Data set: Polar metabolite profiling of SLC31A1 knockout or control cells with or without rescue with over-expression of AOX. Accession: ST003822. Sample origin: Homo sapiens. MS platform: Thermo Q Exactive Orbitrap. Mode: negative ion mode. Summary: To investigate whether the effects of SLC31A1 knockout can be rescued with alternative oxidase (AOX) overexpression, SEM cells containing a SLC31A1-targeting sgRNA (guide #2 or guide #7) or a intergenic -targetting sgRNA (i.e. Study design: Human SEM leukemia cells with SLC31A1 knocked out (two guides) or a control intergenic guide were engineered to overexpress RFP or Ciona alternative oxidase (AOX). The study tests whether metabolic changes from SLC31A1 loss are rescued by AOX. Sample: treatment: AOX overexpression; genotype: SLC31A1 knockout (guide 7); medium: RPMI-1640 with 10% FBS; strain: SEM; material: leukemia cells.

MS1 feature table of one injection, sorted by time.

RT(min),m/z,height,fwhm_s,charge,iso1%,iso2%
9.13,543.063,1.6e5,4,-,-,-
9.13,365.054,1.5e5,6,-,-,-
9.13,266.088,1.5e5,4,-,-,-
9.13,551.069,1.4e5,4,-,-,-
9.13,329.052,1.3e5,9,-,-,-
9.13,257.078,1.3e5,4,-,-,-
9.13,310.078,1.2e5,3,-,-,-
9.13,381.048,1.2e5,7,-,-,-
9.15,461.075,1.2e6,34,1,23,-
9.15,376.042,2.8e5,21,-,-,-
9.15,71.014,1.5e6,6,-,-,-
9.15,291.036,6.0e5,12,1,4,-
9.15,188.056,5.9e5,13,-,-,-
9.15,324.066,5.2e5,14,-,-,-
9.15,295.068,5.1e5,29,1,27,-
9.15,386.067,4.8e5,40,-,-,-
9.15,460.079,3.9e5,9,-,-,-
9.15,181.992,3.5e5,40,-,-,-
9.15,100.040,2.7e5,6,-,-,-
9.15,223.046,2.5e5,7,-,-,-
9.15,406.069,1.9e5,4,-,-,-
9.15,481.084,1.8e5,18,-,-,-
9.15,246.034,1.6e5,4,-,-,-
9.15,407.065,1.6e5,6,-,-,-
9.15,505.064,1.5e5,19,-,-,-
9.15,553.106,1.4e5,6,-,-,-
9.15,424.082,1.4e5,4,-,-,-
9.15,283.068,1.3e5,4,-,-,-
9.15,322.079,1.3e5,4,-,-,-
9.15,496.094,1.2e5,4,-,-,-
9.18,292.068,5.7e5,16,-,-,-
9.18,175.007,5.5e5,6,-,-,-
9.18,197.007,4.2e5,18,-,-,-
9.18,98.025,3.1e5,6,-,-,-
9.18,170.010,3.1e5,31,-,-,-
9.18,322.050,3.1e5,11,-,-,-
9.18,262.066,1.7e5,4,-,-,-
9.18,231.063,1.5e5,6,-,-,-
9.18,263.089,1.4e5,33,-,-,-
9.18,408.060,1.3e5,10,-,-,-
